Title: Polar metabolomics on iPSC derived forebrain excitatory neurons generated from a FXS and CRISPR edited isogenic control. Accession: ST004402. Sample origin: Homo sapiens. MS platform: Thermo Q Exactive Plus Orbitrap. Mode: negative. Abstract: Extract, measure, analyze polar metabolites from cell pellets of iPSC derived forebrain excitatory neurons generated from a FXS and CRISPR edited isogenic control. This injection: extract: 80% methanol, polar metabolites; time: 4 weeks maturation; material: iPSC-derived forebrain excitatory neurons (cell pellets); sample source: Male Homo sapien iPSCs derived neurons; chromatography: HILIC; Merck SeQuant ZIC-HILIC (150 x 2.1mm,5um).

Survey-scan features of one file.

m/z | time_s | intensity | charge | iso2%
220.101 | 4 | 3.5e4 | - | -
171.030 | 6 | 5.6e4 | - | -
211.062 | 6 | 4.5e4 | - | -
185.070 | 6 | 3.7e4 | - | -
178.081 | 8 | 5.2e4 | - | -
111.008 | 8 | 4.4e4 | - | -
91.012 | 8 | 4.1e4 | - | -
250.094 | 8 | 3.3e4 | - | -
247.084 | 9 | 3.6e4 | - | -
112.984 | 11 | 3.9e4 | - | -
191.118 | 12 | 4.4e4 | - | -
174.049 | 14 | 4.1e4 | - | -
158.126 | 14 | 3.2e4 | - | -
185.154 | 17 | 4.1e4 | - | -
137.940 | 18 | 4.4e4 | - | -
136.998 | 18 | 4.3e4 | - | -
195.052 | 18 | 3.5e4 | - | -
153.066 | 20 | 5.6e4 | - | -
152.082 | 20 | 5.5e4 | - | -
192.041 | 20 | 4.1e4 | - | -
197.046 | 20 | 3.4e4 | - | -
171.102 | 21 | 6.2e4 | - | -
165.018 | 21 | 5.6e4 | - | -
151.039 | 21 | 4.1e4 | - | -
157.086 | 21 | 4.0e4 | - | -
135.044 | 23 | 5.1e4 | - | -
174.086 | 25 | 4.7e4 | - | -
174.030 | 25 | 4.6e4 | - | -
71.012 | 25 | 4.2e4 | - | -
175.098 | 25 | 4.0e4 | - | -
151.014 | 25 | 3.8e4 | - | -
139.006 | 25 | 3.5e4 | - | -
176.065 | 27 | 5.3e4 | - | -
127.014 | 27 | 4.7e4 | - | -
148.014 | 27 | 3.9e4 | - | -
211.062 | 27 | 3.4e4 | - | -
188.065 | 27 | 3.3e4 | - | -
168.077 | 28 | 6.4e4 | - | -
93.019 | 28 | 5.0e4 | - | -
208.062 | 28 | 5.0e4 | - | -
